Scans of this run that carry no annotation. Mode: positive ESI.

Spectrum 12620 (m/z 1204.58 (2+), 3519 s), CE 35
1907.7180 <0.18>;
1952.5624 <0.25>;
1965.7565 <0.26>;
1967.4469 <0.27>;
1970.0814 <0.32>;
1972.0626 <0.17>;
1978.5050 <0.29>;
1983.4655 <0.74>;
1996.1346 <1.00>;
1999.0363 <0.98>

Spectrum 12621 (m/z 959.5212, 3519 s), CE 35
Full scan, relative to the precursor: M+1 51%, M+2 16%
676.3361 <0.32>;
726.0447 <0.26>;
816.1933 <0.40>;
824.8575 <0.33>;
829.5491 <1.00>;
846.6335 <0.27>;
848.4368 <0.25>;
868.3667 <0.29>;
896.5042 <0.72>;
943.9092 <0.70>

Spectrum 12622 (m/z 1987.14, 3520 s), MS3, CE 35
1835.9446 <0.36>;
1887.2107 <0.11>;
1921.1091 <0.12>;
1927.2927 <1.00>;
1942.2493 <0.92>;
1951.0237 <0.33>;
1954.1555 <0.36>;
1976.9189 <0.34>;
1981.3840 <0.26>;
1983.3801 <0.30>

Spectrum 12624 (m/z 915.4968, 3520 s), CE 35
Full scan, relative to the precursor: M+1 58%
537.4015 <0.46>;
538.6028 <0.56>;
584.4979 <0.40>;
637.4557 <0.91>;
651.5970 <0.39>;
750.6443 <1.00>;
783.5049 <0.62>;
789.9877 <0.52>;
826.2347 <0.47>;
897.5889 <0.61>

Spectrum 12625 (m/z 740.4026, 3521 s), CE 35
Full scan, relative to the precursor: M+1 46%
263.1349 <0.04>;
303.2739 <0.05>;
313.1554 <0.05>;
331.1887 <0.26>;
410.2678 <0.37>;
460.2377 <0.04>;
478.2431 <1.00>;
609.5388 <0.02>;
722.2311 <0.03>;
727.1015 <0.02>

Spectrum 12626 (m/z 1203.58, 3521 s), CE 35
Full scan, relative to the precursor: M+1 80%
673.5197 <0.41>;
901.9312 <0.42>;
940.7207 <0.51>;
977.0170 <0.45>;
1026.4637 <0.42>;
1071.5901 <0.84>;
1087.5757 <0.45>;
1122.4684 <0.81>;
1146.5869 <0.46>;
1185.6010 <1.00>

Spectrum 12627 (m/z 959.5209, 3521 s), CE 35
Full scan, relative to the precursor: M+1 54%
716.3333 <0.54>;
756.5003 <0.41>;
773.0339 <0.55>;
829.5600 <1.00>;
839.0920 <0.38>;
854.1760 <0.55>;
887.4023 <0.39>;
940.3395 <0.35>;
943.3074 <0.76>;
948.0359 <0.53>

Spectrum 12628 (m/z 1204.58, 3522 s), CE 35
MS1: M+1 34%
866.6442 <0.45>;
873.0566 <0.54>;
1037.5552 <0.90>;
1040.6505 <0.48>;
1063.7961 <0.61>;
1074.7953 <0.59>;
1078.2959 <0.63>;
1131.7961 <0.79>;
1185.6659 <0.68>;
1186.8179 <1.00>

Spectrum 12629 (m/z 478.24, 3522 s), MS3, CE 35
156.0651 <0.01>;
190.1708 <0.01>;
303.1534 <0.15>;
312.9051 <0.06>;
331.1074 <1.00>;
460.2980 <0.06>

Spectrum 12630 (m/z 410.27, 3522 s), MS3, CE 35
216.6067 <0.03>;
217.3029 <0.12>;
245.1450 <1.00>;
263.0597 <0.73>;
297.0970 <0.04>;
392.3116 <0.23>

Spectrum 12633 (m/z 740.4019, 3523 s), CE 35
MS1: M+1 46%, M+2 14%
263.2317 <0.04>;
313.2654 <0.07>;
331.2709 <0.19>;
410.3458 <0.24>;
478.2434 <1.00>;
581.9003 <0.04>;
629.4271 <0.04>;
682.4832 <0.04>;
721.6351 <0.04>;
722.4510 <0.08>

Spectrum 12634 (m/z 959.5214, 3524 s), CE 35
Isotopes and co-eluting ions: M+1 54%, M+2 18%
584.3121 <0.45>;
658.0518 <0.48>;
715.9974 <0.51>;
773.0421 <0.52>;
824.5856 <0.52>;
829.6337 <0.48>;
839.1052 <1.00>;
846.4391 <0.55>;
920.9890 <0.65>;
943.2039 <0.69>

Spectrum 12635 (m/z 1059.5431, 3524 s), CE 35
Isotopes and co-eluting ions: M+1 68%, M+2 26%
504.5715 <0.39>;
644.5990 <0.53>;
907.6207 <0.57>;
908.9438 <0.54>;
936.0487 <0.50>;
974.1176 <0.35>;
996.0323 <0.61>;
996.9377 <1.00>;
1003.3234 <0.39>;
1042.7073 <0.44>

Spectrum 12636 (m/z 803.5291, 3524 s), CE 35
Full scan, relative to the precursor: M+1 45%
426.5079 <0.18>;
460.1824 <0.25>;
544.6533 <0.12>;
559.3599 <0.53>;
599.3666 <0.11>;
663.7849 <0.14>;
671.1898 <0.19>;
672.2991 <1.00>;
773.2548 <0.15>;
784.9706 <0.22>

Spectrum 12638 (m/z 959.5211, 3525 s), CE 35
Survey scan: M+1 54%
708.4350 <0.29>;
795.1913 <0.38>;
828.4081 <1.00>;
829.4777 <0.79>;
845.3380 <0.60>;
868.5222 <0.36>;
871.2914 <0.33>;
897.9531 <0.29>;
913.4815 <0.46>;
936.9029 <0.65>

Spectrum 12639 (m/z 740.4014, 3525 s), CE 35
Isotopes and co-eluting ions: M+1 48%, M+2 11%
263.0887 <0.05>;
303.2773 <0.05>;
313.1428 <0.06>;
331.1915 <0.25>;
410.2783 <0.31>;
460.1624 <0.02>;
478.3064 <1.00>;
722.2703 <0.03>

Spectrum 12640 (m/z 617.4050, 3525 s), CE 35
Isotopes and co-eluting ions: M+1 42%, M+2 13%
233.1797 <0.12>;
263.2761 <0.06>;
386.2509 <0.05>;
405.4126 <0.13>;
423.3593 <1.00>;
486.2855 <0.09>;
581.3028 <0.14>;
584.6804 <0.09>;
598.4307 <0.14>;
599.4310 <0.67>

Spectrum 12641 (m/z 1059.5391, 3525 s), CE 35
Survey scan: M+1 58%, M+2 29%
515.1427 <0.65>;
543.5533 <0.42>;
700.9158 <0.38>;
759.8727 <0.66>;
766.3537 <0.48>;
883.5908 <0.76>;
888.5854 <0.44>;
929.0511 <0.47>;
1030.9274 <0.89>;
1041.3134 <1.00>

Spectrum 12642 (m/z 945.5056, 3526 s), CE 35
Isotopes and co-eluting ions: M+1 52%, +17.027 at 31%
483.5123 <0.41>;
705.5370 <0.33>;
786.5347 <0.29>;
797.8868 <0.31>;
813.5604 <0.24>;
814.6734 <0.31>;
823.6924 <1.00>;
879.1613 <0.26>;
927.3524 <0.32>;
928.3282 <0.29>

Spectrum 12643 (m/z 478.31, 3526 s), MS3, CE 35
156.0000 <0.03>;
303.1683 <0.10>;
313.1278 <0.05>;
331.1777 <1.00>;
460.2352 <0.09>

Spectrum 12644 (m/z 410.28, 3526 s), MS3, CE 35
166.0257 <0.05>;
217.1316 <0.32>;
245.0789 <1.00>;
263.2375 <0.78>;
392.3229 <0.07>

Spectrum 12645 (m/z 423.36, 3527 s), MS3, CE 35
158.9267 <0.24>;
179.1287 <0.23>;
203.1013 <0.18>;
229.3480 <0.17>;
231.0244 <0.71>;
233.2512 <0.57>;
243.5186 <0.22>;
245.1326 <0.43>;
365.3537 <0.28>;
405.2288 <1.00>

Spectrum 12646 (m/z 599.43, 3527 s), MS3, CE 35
215.2554 <0.07>;
271.3084 <0.09>;
405.4860 <1.00>;
441.3842 <0.07>;
474.3935 <0.16>;
556.4110 <0.08>;
571.3500 <0.07>;
580.5345 <0.15>;
581.4648 <0.79>;
582.3494 <0.07>

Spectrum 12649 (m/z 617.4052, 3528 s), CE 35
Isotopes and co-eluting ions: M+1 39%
233.1574 <0.06>;
263.1830 <0.06>;
405.3482 <0.14>;
423.3967 <1.00>;
485.3149 <0.09>;
580.1137 <0.05>;
589.3575 <0.05>;
594.5783 <0.06>;
598.6643 <0.33>;
599.4566 <0.83>

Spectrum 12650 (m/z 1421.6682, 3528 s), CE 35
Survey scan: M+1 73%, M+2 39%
947.3433 <0.11>;
1089.9456 <0.11>;
1363.8213 <1.00>

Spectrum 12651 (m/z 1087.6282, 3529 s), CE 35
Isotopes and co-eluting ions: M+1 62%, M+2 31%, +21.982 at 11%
650.4215 <0.14>;
657.4434 <0.14>;
678.2492 <0.22>;
712.4630 <0.20>;
763.3597 <0.19>;
791.3660 <0.21>;
825.4604 <0.14>;
843.5232 <0.71>;
956.4878 <1.00>;
1069.5864 <0.21>

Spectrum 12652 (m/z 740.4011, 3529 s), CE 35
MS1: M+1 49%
330.7684 <0.15>;
410.2747 <0.11>;
411.3853 <0.15>;
469.3127 <0.13>;
478.2251 <0.41>;
479.3092 <1.00>;
619.8497 <0.13>;
668.0615 <0.11>;
683.1318 <0.10>;
723.6041 <0.11>

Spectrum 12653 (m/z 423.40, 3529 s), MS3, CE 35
191.1492 <0.14>;
202.9184 <0.20>;
215.1364 <0.48>;
217.2120 <0.34>;
231.2787 <0.31>;
233.1808 <0.53>;
255.2469 <0.34>;
365.3868 <0.18>;
367.3623 <0.22>;
405.4099 <1.00>

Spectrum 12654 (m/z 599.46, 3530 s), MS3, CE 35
191.1183 <0.14>;
199.5204 <0.15>;
201.2359 <0.08>;
307.2175 <0.29>;
390.9914 <0.09>;
405.3992 <0.09>;
439.4890 <0.10>;
493.5145 <0.29>;
539.4786 <0.30>;
581.4857 <1.00>

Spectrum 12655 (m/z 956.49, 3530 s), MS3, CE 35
615.2955 <0.32>;
650.2387 <0.44>;
694.5485 <0.48>;
728.5442 <0.28>;
763.3265 <1.00>;
791.3876 <0.33>;
825.4595 <0.38>;
841.4958 <0.56>;
843.1249 <0.38>;
938.6506 <0.77>

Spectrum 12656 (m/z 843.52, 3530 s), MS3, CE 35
449.9597 <0.17>;
468.2916 <0.27>;
537.3726 <0.24>;
581.2850 <0.17>;
615.4720 <0.61>;
650.4856 <0.27>;
678.3146 <0.98>;
797.5458 <0.31>;
815.6132 <0.48>;
825.5228 <1.00>

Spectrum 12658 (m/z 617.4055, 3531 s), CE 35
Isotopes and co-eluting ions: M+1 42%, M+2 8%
215.2054 <0.05>;
219.2289 <0.03>;
231.0175 <0.03>;
233.1640 <0.14>;
263.0973 <0.03>;
405.3607 <0.07>;
423.3566 <1.00>;
441.3340 <0.06>;
599.4023 <0.68>;
608.1162 <0.03>

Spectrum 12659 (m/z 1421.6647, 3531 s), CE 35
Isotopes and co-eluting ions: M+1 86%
978.2042 <0.56>;
1078.1794 <0.87>;
1089.6770 <0.67>;
1190.0903 <0.70>;
1230.1820 <0.46>;
1290.0154 <1.00>;
1347.6804 <0.77>;
1360.4481 <0.88>;
1377.8372 <0.40>;
1391.3425 <0.41>

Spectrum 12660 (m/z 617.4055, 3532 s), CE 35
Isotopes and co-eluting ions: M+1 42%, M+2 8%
233.0303 <0.11>;
405.4976 <0.17>;
423.3647 <1.00>;
424.3739 <0.65>;
442.3810 <0.07>;
472.8249 <0.08>;
586.2967 <0.07>;
599.4216 <0.58>;
600.4199 <0.84>;
609.0368 <0.07>

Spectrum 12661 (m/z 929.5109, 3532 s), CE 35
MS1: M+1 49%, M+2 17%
655.0479 <0.43>;
669.4715 <0.42>;
764.3881 <0.51>;
780.7348 <0.38>;
798.4445 <0.41>;
803.0087 <0.42>;
809.1992 <0.39>;
896.9482 <0.36>;
910.8820 <0.36>;
911.5457 <1.00>

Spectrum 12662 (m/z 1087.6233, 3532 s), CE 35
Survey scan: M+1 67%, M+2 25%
650.3575 <0.16>;
678.3135 <0.20>;
712.3961 <0.22>;
763.3749 <0.12>;
791.4312 <0.15>;
825.3210 <0.19>;
843.5017 <0.80>;
938.5261 <0.15>;
956.4747 <1.00>;
1069.5989 <0.19>

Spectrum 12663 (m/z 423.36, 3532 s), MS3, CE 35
133.0742 <0.31>;
187.0891 <0.30>;
191.0526 <0.42>;
203.2149 <0.43>;
215.1823 <0.58>;
217.3345 <0.38>;
231.2092 <0.39>;
233.1069 <0.94>;
367.2833 <0.50>;
405.4225 <1.00>

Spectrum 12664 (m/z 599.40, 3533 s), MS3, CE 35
199.1030 <0.05>;
213.4023 <0.05>;
215.1924 <0.12>;
281.5177 <0.04>;
405.4769 <0.49>;
449.6263 <0.05>;
474.3148 <0.15>;
537.5333 <0.05>;
563.6313 <0.04>;
581.3234 <1.00>

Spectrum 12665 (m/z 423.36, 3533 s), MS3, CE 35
171.0051 <0.36>;
215.2767 <0.61>;
219.2194 <1.00>;
287.6906 <0.35>;
295.4512 <0.37>;
297.4920 <0.73>;
339.3860 <0.46>;
365.6501 <0.88>;
367.5436 <0.35>;
405.2278 <0.71>

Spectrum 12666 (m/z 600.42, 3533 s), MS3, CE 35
347.1458 <0.42>;
406.4196 <0.70>;
424.2565 <0.36>;
554.2283 <0.32>;
582.4655 <1.00>

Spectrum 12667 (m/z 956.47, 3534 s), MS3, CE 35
650.1609 <1.00>;
678.4327 <0.41>;
694.5806 <0.41>;
728.4327 <0.54>;
763.3828 <0.87>;
791.2750 <0.39>;
841.5715 <0.72>;
843.4954 <0.69>;
928.5290 <0.50>;
938.5715 <0.59>

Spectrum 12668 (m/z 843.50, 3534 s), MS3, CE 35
537.2003 <0.33>;
581.3388 <0.20>;
615.4830 <0.18>;
650.3721 <1.00>;
678.4097 <0.98>;
683.3298 <0.21>;
728.5711 <0.41>;
797.4962 <0.33>;
815.5075 <0.43>;
825.4478 <0.47>

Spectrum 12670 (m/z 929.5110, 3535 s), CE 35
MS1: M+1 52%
538.4861 <0.29>;
672.0687 <0.50>;
728.3677 <1.00>;
766.3029 <0.27>;
798.6524 <0.33>;
816.6169 <0.23>;
823.5135 <0.28>;
824.3231 <0.48>;
857.4518 <0.54>;
897.4932 <0.55>

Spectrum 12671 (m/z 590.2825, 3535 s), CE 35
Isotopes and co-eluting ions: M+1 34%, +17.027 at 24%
344.1452 <0.34>;
397.3292 <0.19>;
425.1740 <0.24>;
431.1638 <0.14>;
459.1067 <0.27>;
477.2731 <0.61>;
544.1672 <0.45>;
545.3460 <0.21>;
562.3307 <0.69>;
572.1844 <1.00>

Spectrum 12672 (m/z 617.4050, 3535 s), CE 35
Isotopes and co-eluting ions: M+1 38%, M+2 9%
231.1421 <0.08>;
233.1200 <0.07>;
405.2424 <0.11>;
406.4331 <0.07>;
423.3719 <1.00>;
424.4788 <0.50>;
441.9932 <0.06>;
487.0928 <0.12>;
599.4725 <0.43>;
600.3760 <0.67>

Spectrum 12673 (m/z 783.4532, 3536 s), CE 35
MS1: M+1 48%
453.3813 <0.30>;
628.3823 <0.34>;
639.0199 <1.00>;
652.4026 <0.72>;
655.5363 <0.96>;
670.3020 <0.41>;
731.5361 <0.30>;
755.5104 <0.51>;
764.6231 <0.37>;
765.6449 <0.47>

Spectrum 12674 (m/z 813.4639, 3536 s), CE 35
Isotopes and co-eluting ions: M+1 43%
365.2507 <0.55>;
502.1230 <0.36>;
666.3538 <0.37>;
696.7490 <0.53>;
700.4476 <0.33>;
714.6747 <0.31>;
761.6522 <0.51>;
769.9653 <0.90>;
785.5923 <1.00>;
796.4668 <0.45>

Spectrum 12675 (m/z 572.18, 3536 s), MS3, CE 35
413.0158 <0.07>;
431.2314 <0.09>;
445.4791 <0.07>;
459.1971 <1.00>;
473.1602 <0.53>;
526.4757 <0.13>;
527.3363 <0.21>;
543.5749 <0.12>;
544.2914 <0.82>;
554.3664 <0.28>

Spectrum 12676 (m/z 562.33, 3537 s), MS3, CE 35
299.0112 <0.11>;
315.3271 <0.11>;
398.3748 <0.08>;
446.3769 <0.12>;
477.2903 <0.24>;
491.2748 <0.10>;
499.4068 <0.16>;
517.5445 <0.16>;
544.5739 <0.29>;
545.3209 <1.00>

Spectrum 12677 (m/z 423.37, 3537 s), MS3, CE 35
191.1909 <0.80>;
199.3874 <0.47>;
214.9931 <0.48>;
217.2430 <0.45>;
219.1934 <0.39>;
231.3712 <0.48>;
232.9508 <1.00>;
363.3242 <0.55>;
365.2266 <0.65>;
405.4853 <0.83>

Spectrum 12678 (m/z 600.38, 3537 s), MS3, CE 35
255.4309 <0.10>;
375.4852 <0.09>;
400.2161 <0.09>;
440.3945 <0.10>;
462.2202 <0.08>;
474.3978 <0.08>;
475.5219 <0.20>;
556.2361 <0.09>;
564.2742 <0.15>;
582.4218 <1.00>

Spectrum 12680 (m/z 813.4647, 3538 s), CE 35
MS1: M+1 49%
421.2810 <0.29>;
439.4797 <0.98>;
456.8148 <0.30>;
457.5035 <0.47>;
597.4897 <0.65>;
615.4364 <1.00>;
619.5097 <0.20>;
632.8050 <0.19>;
648.5443 <0.26>;
742.9971 <0.14>

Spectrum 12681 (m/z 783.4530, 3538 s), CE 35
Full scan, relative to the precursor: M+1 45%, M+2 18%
477.0967 <0.23>;
489.4407 <1.00>;
571.2020 <0.20>;
618.6481 <0.25>;
651.7157 <0.36>;
652.4299 <0.41>;
725.2004 <0.25>;
735.6758 <0.56>;
747.4910 <0.41>;
765.6057 <0.47>

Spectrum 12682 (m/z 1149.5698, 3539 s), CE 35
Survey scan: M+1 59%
611.3964 <0.36>;
761.5545 <0.37>;
934.4635 <0.46>;
998.5165 <0.67>;
1033.5005 <0.32>;
1038.9622 <0.41>;
1050.9003 <0.54>;
1103.4430 <0.51>;
1104.8273 <0.31>;
1130.9039 <1.00>

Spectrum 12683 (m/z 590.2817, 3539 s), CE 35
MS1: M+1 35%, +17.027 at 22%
344.1773 <0.42>;
397.2974 <0.21>;
425.1862 <0.24>;
459.1468 <0.26>;
473.0780 <0.17>;
477.2340 <0.66>;
544.2220 <0.48>;
545.2460 <0.24>;
562.3687 <0.72>;
572.2070 <1.00>

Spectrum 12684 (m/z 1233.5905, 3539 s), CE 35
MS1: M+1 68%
582.5552 <0.42>;
916.3624 <0.39>;
981.7256 <0.64>;
1003.3948 <0.43>;
1034.8911 <0.44>;
1060.2180 <0.43>;
1121.0369 <0.65>;
1124.0063 <1.00>;
1186.3259 <0.34>;
1215.6265 <0.46>

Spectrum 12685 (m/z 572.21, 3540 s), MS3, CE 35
413.2520 <0.08>;
431.1708 <0.13>;
441.3407 <0.06>;
445.2838 <0.04>;
459.1663 <1.00>;
473.1481 <0.36>;
526.6515 <0.06>;
527.3292 <0.25>;
544.2901 <0.91>;
554.2834 <0.09>

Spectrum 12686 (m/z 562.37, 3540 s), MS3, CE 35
299.1622 <0.04>;
315.0068 <0.06>;
398.2312 <0.08>;
443.3953 <0.04>;
446.2776 <0.10>;
477.1943 <0.11>;
491.2071 <0.06>;
517.3292 <0.09>;
545.1481 <1.00>;
545.7706 <0.04>

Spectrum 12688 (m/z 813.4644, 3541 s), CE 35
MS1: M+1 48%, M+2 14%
374.3966 <0.20>;
457.3287 <0.51>;
569.6070 <0.17>;
641.3663 <0.17>;
682.1518 <1.00>;
699.9805 <0.31>;
700.6274 <0.28>;
767.2837 <0.20>;
795.1710 <0.84>;
795.8808 <0.41>

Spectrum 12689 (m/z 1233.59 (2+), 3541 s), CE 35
1916.7937 <0.12>;
1928.6311 <0.11>;
1944.1744 <0.07>;
1963.4675 <0.22>;
1968.3783 <0.07>;
1972.9948 <0.08>;
1975.2146 <0.49>;
1988.1251 <0.18>;
1993.1531 <1.00>;
1999.0297 <0.08>

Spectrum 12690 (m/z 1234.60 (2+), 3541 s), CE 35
1938.7767 <0.34>;
1941.4060 <0.30>;
1946.4938 <1.00>;
1955.8873 <0.48>;
1961.6199 <0.26>;
1964.7672 <0.48>;
1974.1930 <0.22>;
1979.5775 <0.34>;
1993.2994 <0.25>;
1995.2001 <0.29>

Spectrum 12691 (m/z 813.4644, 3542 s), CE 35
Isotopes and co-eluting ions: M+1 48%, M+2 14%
381.2722 <0.09>;
421.2606 <0.33>;
439.2628 <0.83>;
457.4402 <1.00>;
458.4548 <0.29>;
597.4373 <0.31>;
598.4033 <0.11>;
615.3111 <1.00>;
616.3480 <0.64>;
633.1272 <0.21>

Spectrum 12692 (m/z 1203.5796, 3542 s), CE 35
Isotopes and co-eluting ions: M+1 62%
631.1062 <0.19>;
717.3869 <0.21>;
771.2717 <0.12>;
790.5556 <0.12>;
935.2678 <1.00>;
1066.5896 <0.22>;
1123.4709 <0.50>;
1159.1206 <0.06>;
1184.5182 <0.26>;
1185.6349 <0.06>

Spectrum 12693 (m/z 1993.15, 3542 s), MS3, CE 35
1831.2146 <0.28>;
1860.8906 <0.63>;
1874.6714 <0.33>;
1888.2163 <0.29>;
1889.2263 <0.73>;
1951.8010 <0.79>;
1973.4124 <0.41>;
1981.8682 <0.68>;
1985.5095 <1.00>;
1993.1296 <0.81>

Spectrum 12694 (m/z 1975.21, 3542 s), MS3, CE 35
1887.6006 <0.18>;
1893.8494 <0.10>;
1904.4553 <0.08>;
1905.5559 <1.00>;
1916.3618 <0.13>;
1923.8894 <0.21>;
1933.3250 <0.63>;
1938.6245 <0.09>;
1959.6929 <0.10>;
1962.8071 <0.27>

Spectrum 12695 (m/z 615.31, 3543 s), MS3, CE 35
283.3109 <0.22>;
313.3800 <0.09>;
351.0577 <0.39>;
421.3211 <0.15>;
579.2818 <0.63>;
597.2868 <1.00>

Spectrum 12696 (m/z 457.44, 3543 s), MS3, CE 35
196.9500 <0.16>;
219.2309 <0.25>;
221.4060 <0.14>;
381.4507 <0.07>;
387.5410 <0.24>;
409.3687 <0.17>;
411.7046 <0.09>;
421.2253 <0.08>;
436.0153 <0.70>;
439.4836 <1.00>

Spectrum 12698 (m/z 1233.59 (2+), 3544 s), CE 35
1860.1193 <0.13>;
1897.8651 <0.13>;
1915.6415 <0.23>;
1931.1188 <0.13>;
1962.0873 <0.19>;
1979.3876 <0.70>;
1981.3717 <0.11>;
1983.2379 <1.00>;
1985.0765 <0.21>;
1985.8590 <0.41>

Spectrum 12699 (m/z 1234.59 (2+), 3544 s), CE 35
1851.5188 <0.15>;
1908.6819 <0.16>;
1930.1063 <0.15>;
1942.8458 <0.83>;
1948.1804 <0.49>;
1953.2650 <0.46>;
1960.1062 <0.13>;
1964.0162 <0.35>;
1969.2731 <0.11>;
1979.0212 <1.00>

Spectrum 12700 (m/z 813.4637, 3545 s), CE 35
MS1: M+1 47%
339.0877 <0.14>;
439.3820 <0.59>;
440.4012 <0.41>;
457.1946 <0.49>;
615.2717 <1.00>;
616.2703 <0.45>;
656.8926 <0.13>;
677.7747 <0.16>;
696.7673 <0.23>;
780.7839 <0.16>

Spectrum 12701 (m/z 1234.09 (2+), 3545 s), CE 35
1809.4281 <0.10>;
1871.1510 <0.06>;
1904.5997 <0.13>;
1916.5306 <0.18>;
1950.6617 <0.11>;
1960.0067 <1.00>;
1961.7970 <0.12>;
1977.1864 <0.14>;
1983.4530 <0.14>;
1990.8806 <0.29>

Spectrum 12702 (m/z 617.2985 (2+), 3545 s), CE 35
423.3451 <0.68>;
452.0644 <0.21>;
485.1268 <0.43>;
513.5255 <0.21>;
535.7721 <0.28>;
571.6010 <0.19>;
598.3870 <0.50>;
599.4218 <1.00>;
607.9050 <0.31>;
761.1242 <0.27>

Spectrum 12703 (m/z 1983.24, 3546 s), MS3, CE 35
1833.9297 <0.04>;
1836.7476 <0.15>;
1837.8149 <0.36>;
1890.2144 <0.09>;
1899.6907 <0.17>;
1906.0654 <0.07>;
1921.3613 <0.05>;
1942.0103 <0.06>;
1973.3354 <0.36>;
1981.6008 <1.00>

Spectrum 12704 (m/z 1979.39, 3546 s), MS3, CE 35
1745.9907 <0.51>;
1799.9629 <0.24>;
1851.3511 <0.67>;
1854.3662 <0.93>;
1916.7073 <0.37>;
1922.5154 <0.23>;
1930.5012 <0.41>;
1950.4348 <0.49>;
1967.2771 <1.00>;
1974.4722 <0.36>

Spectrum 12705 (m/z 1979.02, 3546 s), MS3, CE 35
1803.8770 <0.05>;
1806.9966 <0.16>;
1921.1238 <0.23>;
1925.1184 <0.13>;
1929.7141 <0.05>;
1945.9763 <0.04>;
1947.9414 <0.04>;
1954.0662 <0.05>;
1967.4531 <0.18>;
1974.3933 <1.00>

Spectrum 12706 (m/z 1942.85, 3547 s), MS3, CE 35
1799.7363 <0.18>;
1866.0366 <0.21>;
1867.0300 <0.24>;
1893.3518 <0.46>;
1912.9631 <1.00>;
1920.1106 <0.18>;
1931.9854 <0.19>;
1934.2344 <0.41>;
1935.6304 <0.35>;
1938.8420 <0.83>

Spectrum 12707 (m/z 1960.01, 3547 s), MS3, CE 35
1879.4600 <0.07>;
1913.1736 <1.00>;
1923.1372 <0.11>;
1929.7522 <0.11>;
1935.0012 <0.77>;
1944.0635 <0.10>;
1945.0928 <0.07>;
1949.1252 <0.22>;
1953.8425 <0.09>;
1956.2649 <0.59>

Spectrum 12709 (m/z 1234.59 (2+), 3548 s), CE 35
1869.7000 <0.74>;
1930.8229 <0.42>;
1946.6750 <0.99>;
1951.5188 <0.45>;
1952.5414 <1.00>;
1958.9747 <0.63>;
1963.0413 <0.64>;
1980.7579 <0.67>;
1983.6462 <0.65>;
1989.4467 <0.93>

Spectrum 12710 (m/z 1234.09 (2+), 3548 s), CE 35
1928.5009 <0.11>;
1946.1077 <0.17>;
1955.7875 <0.13>;
1959.2592 <1.00>;
1964.0535 <0.27>;
1967.0046 <0.18>;
1967.7985 <0.21>;
1975.4500 <0.18>;
1982.3308 <0.24>;
1998.0759 <0.78>

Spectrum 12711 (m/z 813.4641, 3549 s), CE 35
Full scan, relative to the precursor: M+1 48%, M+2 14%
421.4118 <0.31>;
439.1039 <0.49>;
457.2816 <0.97>;
458.3455 <0.60>;
615.3056 <1.00>;
616.4377 <0.54>;
633.4911 <0.36>;
683.5546 <0.31>;
716.7770 <0.28>;
770.6100 <0.30>

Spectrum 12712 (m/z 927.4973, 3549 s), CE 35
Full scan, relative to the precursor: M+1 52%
640.5169 <0.29>;
699.3222 <0.31>;
780.5068 <0.44>;
795.6766 <0.89>;
796.5118 <1.00>;
797.5339 <0.60>;
805.0024 <0.70>;
809.4771 <0.45>;
811.7587 <0.30>;
912.0425 <0.72>

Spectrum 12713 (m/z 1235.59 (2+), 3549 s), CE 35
1914.3190 <0.25>;
1937.7111 <0.81>;
1941.5067 <0.58>;
1952.8782 <0.23>;
1973.2644 <0.81>;
1981.3578 <0.35>;
1988.7570 <0.51>;
1994.1946 <0.45>;
1995.9991 <1.00>;
1999.8444 <0.50>

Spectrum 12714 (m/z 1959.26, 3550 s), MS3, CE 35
1864.8713 <0.31>;
1867.1252 <0.70>;
1898.4153 <0.53>;
1910.8274 <0.15>;
1929.0864 <0.44>;
1929.9812 <0.26>;
1933.4104 <0.87>;
1943.7185 <0.16>;
1952.5403 <0.69>;
1954.0486 <1.00>

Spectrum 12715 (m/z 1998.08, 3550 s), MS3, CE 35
1856.9089 <0.22>;
1906.7385 <0.18>;
1928.6760 <0.08>;
1947.3987 <0.11>;
1958.8352 <0.40>;
1968.0010 <0.08>;
1979.0742 <0.08>;
1991.9412 <0.16>;
1994.4995 <1.00>;
1996.3494 <0.08>

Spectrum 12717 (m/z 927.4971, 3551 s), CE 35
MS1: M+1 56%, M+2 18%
455.7006 <0.24>;
469.2951 <0.27>;
699.4489 <0.61>;
762.6081 <0.27>;
789.0752 <0.33>;
796.6445 <0.71>;
797.7084 <0.31>;
877.6509 <0.28>;
903.2900 <0.35>;
909.4936 <1.00>

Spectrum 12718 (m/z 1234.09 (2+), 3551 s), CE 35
1907.4667 <0.38>;
1937.4387 <0.19>;
1972.0763 <0.23>;
1972.7390 <0.24>;
1975.2327 <0.20>;
1981.0920 <0.46>;
1982.9421 <1.00>;
1985.6010 <0.19>;
1987.7408 <0.33>;
1998.8737 <0.11>

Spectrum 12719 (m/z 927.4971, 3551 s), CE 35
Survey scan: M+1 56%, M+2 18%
616.2504 <0.41>;
672.8630 <0.77>;
676.3110 <0.51>;
699.5680 <0.49>;
797.4727 <0.42>;
839.6288 <0.52>;
846.3625 <0.37>;
884.4838 <0.41>;
889.0545 <0.59>;
910.3854 <1.00>

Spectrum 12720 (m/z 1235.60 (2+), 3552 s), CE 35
1847.1086 <0.14>;
1892.7985 <0.09>;
1901.7765 <0.43>;
1924.6593 <0.09>;
1932.7498 <0.13>;
1973.0363 <0.17>;
1975.3510 <1.00>;
1977.5593 <0.30>;
1979.5416 <0.21>;
1993.6873 <0.61>

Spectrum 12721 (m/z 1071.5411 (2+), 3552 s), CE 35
1829.6823 <0.18>;
1870.6754 <0.68>;
1910.9769 <0.26>;
1928.1912 <0.54>;
1933.5334 <0.79>;
1948.2712 <0.49>;
1963.4930 <0.17>;
1967.2360 <0.18>;
1977.3372 <0.28>;
1999.3629 <1.00>

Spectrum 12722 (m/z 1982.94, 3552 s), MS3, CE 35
1787.7310 <0.34>;
1917.5789 <0.33>;
1923.5244 <0.31>;
1940.5083 <1.00>;
1951.7683 <0.41>;
1962.1404 <0.23>;
1962.7903 <0.96>;
1967.2527 <0.24>;
1971.3411 <0.18>;
1974.6096 <0.67>

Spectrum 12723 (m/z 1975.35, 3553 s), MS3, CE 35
1906.1829 <0.08>;
1911.3552 <0.13>;
1925.1785 <0.10>;
1930.3552 <0.17>;
1937.5833 <0.86>;
1939.5459 <0.25>;
1945.5283 <1.00>;
1947.4614 <0.12>;
1950.7795 <0.08>;
1965.5479 <0.26>

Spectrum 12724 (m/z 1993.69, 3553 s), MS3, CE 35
1827.9556 <0.51>;
1910.3271 <0.26>;
1943.2798 <0.22>;
1955.8604 <0.34>;
1962.1111 <1.00>;
1974.4060 <0.31>;
1977.7903 <0.64>;
1988.2234 <0.35>;
1989.8079 <0.54>;
1991.8142 <0.63>

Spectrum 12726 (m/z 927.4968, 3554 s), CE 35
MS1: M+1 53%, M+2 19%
659.2214 <0.40>;
665.2420 <1.00>;
682.1597 <0.48>;
763.6861 <0.44>;
796.3348 <0.33>;
812.5479 <0.79>;
829.0100 <0.93>;
830.8226 <0.83>;
909.4804 <0.66>;
917.6143 <0.62>

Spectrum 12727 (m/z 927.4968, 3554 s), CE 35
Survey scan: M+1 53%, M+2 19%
656.4691 <0.35>;
699.5876 <0.36>;
700.5293 <0.53>;
783.3018 <0.36>;
796.6981 <0.42>;
797.5626 <1.00>;
798.8871 <0.38>;
840.1670 <0.48>;
884.5240 <0.32>;
910.6425 <0.48>

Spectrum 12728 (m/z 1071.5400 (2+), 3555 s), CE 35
1837.9055 <0.20>;
1890.6437 <0.31>;
1905.8805 <0.34>;
1953.2913 <0.70>;
1955.1565 <0.74>;
1970.0242 <0.28>;
1977.4757 <0.26>;
1978.5209 <1.00>;
1981.6510 <0.54>;
1984.3567 <0.16>

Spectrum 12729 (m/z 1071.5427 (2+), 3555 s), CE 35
1855.7767 <0.24>;
1903.1720 <0.37>;
1907.0989 <1.00>;
1917.4148 <0.33>;
1931.7028 <0.36>;
1946.4103 <0.43>;
1968.6837 <0.47>;
1972.5043 <0.66>;
1980.7517 <0.39>;
1985.0128 <0.35>

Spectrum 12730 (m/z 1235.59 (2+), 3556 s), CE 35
1856.6971 <0.07>;
1932.5367 <0.06>;
1941.3796 <0.15>;
1956.5455 <0.15>;
1958.5480 <0.35>;
1961.9337 <0.54>;
1963.3070 <0.33>;
1981.9520 <0.08>;
1984.2664 <0.44>;
1985.7931 <1.00>

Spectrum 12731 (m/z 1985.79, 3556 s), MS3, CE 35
1859.2522 <0.50>;
1887.4460 <0.14>;
1909.1279 <0.10>;
1916.2786 <0.16>;
1925.8247 <1.00>;
1927.5745 <0.23>;
1948.8706 <0.39>;
1978.5486 <0.74>;
1979.8855 <0.10>;
1981.2554 <0.25>

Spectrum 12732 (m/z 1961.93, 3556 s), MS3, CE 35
1867.3765 <1.00>;
1888.0903 <0.27>;
1893.9912 <0.40>;
1909.1743 <0.14>;
1922.4248 <0.17>;
1923.8354 <0.37>;
1928.0161 <1.00>;
1933.1990 <0.13>;
1948.9009 <0.13>;
1949.6594 <0.53>

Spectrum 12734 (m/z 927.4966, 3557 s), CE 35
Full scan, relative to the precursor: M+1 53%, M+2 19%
521.3264 <0.35>;
699.4433 <0.57>;
746.6425 <0.44>;
752.4794 <0.39>;
763.7432 <0.72>;
790.2650 <0.44>;
797.4926 <1.00>;
805.1414 <0.47>;
855.5699 <0.33>;
869.9834 <0.35>

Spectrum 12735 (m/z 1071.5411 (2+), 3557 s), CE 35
1820.8463 <0.83>;
1896.6300 <1.00>;
1918.4313 <0.28>;
1973.1547 <0.93>;
1980.9186 <0.99>;
1981.9855 <0.58>;
1990.7938 <0.44>;
1994.3129 <0.24>;
1997.5844 <0.59>;
1998.8085 <0.56>

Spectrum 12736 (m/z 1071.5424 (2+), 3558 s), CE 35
1881.1046 <0.20>;
1924.7112 <0.26>;
1933.6595 <0.26>;
1945.2472 <0.62>;
1971.6886 <0.22>;
1975.0769 <0.25>;
1984.6956 <0.48>;
1991.2587 <0.38>;
1994.4031 <1.00>;
1997.5382 <0.15>

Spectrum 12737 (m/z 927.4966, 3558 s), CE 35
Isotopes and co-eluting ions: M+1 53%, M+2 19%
736.4160 <0.33>;
798.5101 <1.00>;
813.6563 <0.47>;
824.9654 <0.36>;
829.5117 <0.52>;
838.3951 <0.47>;
842.5629 <0.36>;
865.5893 <0.93>;
892.1077 <0.53>;
893.0276 <0.84>

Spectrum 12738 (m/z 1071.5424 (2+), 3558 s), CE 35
1927.9332 <0.34>;
1931.1282 <0.29>;
1939.7924 <0.54>;
1963.2844 <0.61>;
1965.8248 <0.40>;
1968.2096 <0.20>;
1972.7081 <0.50>;
1990.3982 <1.00>;
1993.7345 <0.34>;
1999.4354 <0.33>

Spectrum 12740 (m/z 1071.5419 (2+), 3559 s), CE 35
1879.0653 <0.18>;
1906.6205 <0.15>;
1908.0502 <0.19>;
1911.7965 <1.00>;
1913.9108 <0.42>;
1948.4220 <0.18>;
1959.7274 <0.27>;
1984.7439 <0.89>;
1987.4308 <0.15>;
1997.0579 <0.59>

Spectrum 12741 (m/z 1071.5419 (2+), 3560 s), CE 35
1928.4011 <0.16>;
1947.7804 <1.00>;
1959.6278 <0.43>;
1963.2079 <0.22>;
1966.4335 <0.28>;
1967.5681 <0.17>;
1972.0614 <0.12>;
1981.0270 <0.52>;
1988.2286 <0.13>;
1991.8405 <0.23>

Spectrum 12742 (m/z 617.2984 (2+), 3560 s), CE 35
368.0325 <0.48>;
386.3288 <0.45>;
436.1870 <0.44>;
485.1203 <0.54>;
486.1713 <1.00>;
585.3281 <0.75>;
597.1781 <0.44>;
598.4417 <0.63>;
599.2287 <0.97>;
937.5620 <0.46>

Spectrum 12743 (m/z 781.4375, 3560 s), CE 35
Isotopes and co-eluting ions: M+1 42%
325.2165 <0.59>;
460.2672 <0.35>;
522.2088 <0.67>;
592.4371 <0.45>;
650.4102 <0.45>;
653.1329 <1.00>;
668.2040 <0.97>;
750.7750 <0.49>;
763.6465 <0.35>;
764.3126 <0.49>

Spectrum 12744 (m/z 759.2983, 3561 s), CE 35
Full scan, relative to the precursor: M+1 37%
453.3293 <0.26>;
566.2764 <0.15>;
594.2501 <0.14>;
600.2052 <0.17>;
627.3001 <0.18>;
628.3820 <1.00>;
645.9175 <0.18>;
673.4254 <0.12>;
740.9373 <0.26>;
741.5842 <0.14>

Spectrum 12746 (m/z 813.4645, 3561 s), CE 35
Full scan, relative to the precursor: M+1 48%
393.2319 <0.03>;
411.2341 <0.04>;
421.4192 <0.28>;
439.3538 <0.54>;
457.2855 <0.66>;
579.4776 <0.13>;
597.4087 <0.31>;
615.2715 <1.00>;
633.0458 <0.26>;
681.3547 <0.03>

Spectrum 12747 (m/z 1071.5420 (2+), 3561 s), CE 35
1932.0950 <0.38>;
1946.4486 <0.23>;
1950.0240 <0.22>;
1968.6564 <0.49>;
1977.4882 <1.00>;
1981.6510 <0.19>;
1983.6781 <0.59>;
1990.6281 <0.35>;
1994.2931 <0.21>;
1994.9249 <0.73>

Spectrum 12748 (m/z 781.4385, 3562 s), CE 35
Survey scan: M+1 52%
362.4246 <0.50>;
380.4144 <0.76>;
511.3160 <0.71>;
613.4348 <0.49>;
621.9761 <1.00>;
633.2798 <0.52>;
634.5707 <0.50>;
636.3050 <0.49>;
667.4706 <0.84>;
707.2476 <0.48>

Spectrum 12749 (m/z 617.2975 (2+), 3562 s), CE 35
368.1351 <0.34>;
386.1816 <0.23>;
467.2164 <0.29>;
485.1521 <0.89>;
499.8002 <0.25>;
580.5361 <0.23>;
598.3956 <1.00>;
599.4352 <0.96>;
778.8387 <0.28>;
821.3324 <0.26>

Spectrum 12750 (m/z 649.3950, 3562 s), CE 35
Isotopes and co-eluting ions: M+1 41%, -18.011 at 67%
508.4193 <0.21>;
517.1743 <0.24>;
518.1933 <0.23>;
589.3665 <0.23>;
599.5651 <0.15>;
600.2532 <0.16>;
617.4626 <0.57>;
627.7858 <0.20>;
630.7733 <0.28>;
631.4489 <1.00>

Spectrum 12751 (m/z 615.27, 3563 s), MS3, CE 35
360.4679 <1.00>

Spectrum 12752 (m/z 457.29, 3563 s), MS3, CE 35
161.1027 <0.30>;
204.0711 <0.15>;
231.0634 <0.15>;
233.1767 <0.21>;
263.4021 <0.35>;
285.4540 <0.16>;
391.5722 <0.20>;
411.6501 <0.35>;
421.3545 <0.72>;
439.4507 <1.00>

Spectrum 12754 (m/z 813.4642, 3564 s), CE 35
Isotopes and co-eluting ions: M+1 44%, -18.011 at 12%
351.2736 <0.09>;
421.4292 <0.29>;
439.4248 <0.96>;
457.3732 <0.98>;
579.3766 <0.11>;
597.3367 <0.34>;
614.8132 <0.19>;
615.4614 <1.00>;
633.1264 <0.32>;
748.2597 <0.07>

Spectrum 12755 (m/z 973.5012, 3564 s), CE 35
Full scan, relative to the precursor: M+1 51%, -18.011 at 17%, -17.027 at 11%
455.4762 <1.00>;
593.3408 <0.24>;
728.6575 <0.25>;
744.7108 <0.36>;
761.8161 <0.64>;
811.7592 <0.28>;
840.3173 <0.29>;
841.4376 <0.33>;
876.2211 <0.26>;
954.8459 <0.41>

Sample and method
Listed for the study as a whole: food metagenome, blank sample
MS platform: LTQ-FT (Thermo Fisher Scientific)
Run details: food: Natto; organism: food metagenome
Title: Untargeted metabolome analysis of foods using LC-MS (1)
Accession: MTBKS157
